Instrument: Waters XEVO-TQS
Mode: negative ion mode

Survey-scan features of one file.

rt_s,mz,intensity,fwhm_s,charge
691,179.767,2.6e6,21,-
691,77.073,2.5e6,21,-
691,227.334,2.4e6,87,-
691,268.690,2.1e6,18,-
694,297.498,4.3e6,95,-
694,298.010,2.7e6,45,-
694,241.418,1.3e6,16,-
697,256.206,7.7e6,213,-
697,268.818,3.5e6,42,-
697,312.478,3.4e6,213,-
697,326.882,3.3e6,134,-
697,280.917,2.6e6,111,-
697,147.179,2.1e6,29,-
697,253.133,2.0e6,16,-
697,632.476,1.8e6,29,-
699,310.557,1.2e7,206,-
699,478.467,8.0e6,203,-
699,119.201,2.6e6,50,-
699,227.206,2.2e6,26,-
699,266.641,2.1e6,21,-
699,265.105,1.7e6,24,-
702,310.493,7.6e6,58,-
702,311.966,5.8e6,61,-
702,451.518,4.1e6,24,-
702,312.606,3.9e6,63,-
702,240.906,2.6e6,71,-
702,252.941,2.2e6,53,-
702,179.703,1.8e6,13,-
705,210.048,3.4e6,18,-
705,280.789,2.4e6,37,-
705,157.039,2.4e6,34,-
705,341.093,2.4e6,18,-
705,340.709,2.2e6,32,-
705,284.694,2.2e6,53,-
705,281.365,2.0e6,79,-
705,341.157,2.0e6,24,-
705,340.773,1.8e6,18,-
705,157.167,1.7e6,18,-
705,421.240,1.7e6,24,-
705,146.603,1.6e6,34,-
705,118.817,1.5e6,32,-
707,325.665,6.6e6,137,-
707,297.434,5.7e6,82,-
707,327.394,3.1e6,37,-
707,313.246,2.9e6,82,-
707,340.517,2.3e6,69,-
707,95.256,2.2e6,16,-
707,172.916,2.1e6,42,-
707,452.030,2.1e6,18,-
707,264.849,1.8e6,40,-
710,296.602,5.9e6,145,-
710,340.133,4.9e6,84,-
710,180.087,3.2e6,206,-
710,326.946,3.0e6,161,-
710,297.562,3.0e6,174,-
710,227.142,2.7e6,40,-
710,313.374,2.2e6,32,-
710,266.769,2.1e6,26,-
710,227.270,2.0e6,29,-
710,340.581,1.9e6,47,-
710,126.180,1.8e6,11,-
710,241.162,1.5e6,29,-
713,256.590,3.5e6,87,-
713,253.005,2.3e6,95,-
713,118.689,1.8e6,66,-
715,313.054,3.3e6,92,-
715,312.542,3.0e6,82,-
715,312.670,2.7e6,40,-
715,365.099,1.7e6,21,-
715,269.458,1.6e6,34,-
718,326.818,2.6e6,100,-
718,299.098,2.1e6,29,-
718,223.877,1.9e6,21,-
720,281.173,3.5e6,71,-
720,281.109,2.7e6,63,-
720,422.264,2.1e6,21,-
720,214.722,2.0e6,26,-
720,158.896,1.9e6,21,-
720,421.176,1.8e6,13,-
720,204.030,1.4e6,21,-
723,479.235,4.8e6,121,-
723,327.202,3.1e6,119,-
723,451.646,2.9e6,55,-
723,324.449,2.5e6,129,-
723,297.882,1.9e6,42,-
726,312.734,2.6e6,92,-
726,253.133,2.6e6,26,-
726,266.897,2.5e6,92,-
726,336.868,1.6e6,37,-
728,339.493,8.5e6,179,-
728,312.862,2.6e6,50,-
728,94.680,2.5e6,34,-
728,268.754,2.4e6,37,-
728,284.694,2.4e6,18,-
728,227.014,2.4e6,29,-
728,340.901,2.4e6,16,-
728,172.852,2.1e6,63,-
728,241.482,1.5e6,24,-
731,146.795,2.5e6,37,-
731,341.029,2.4e6,37,-
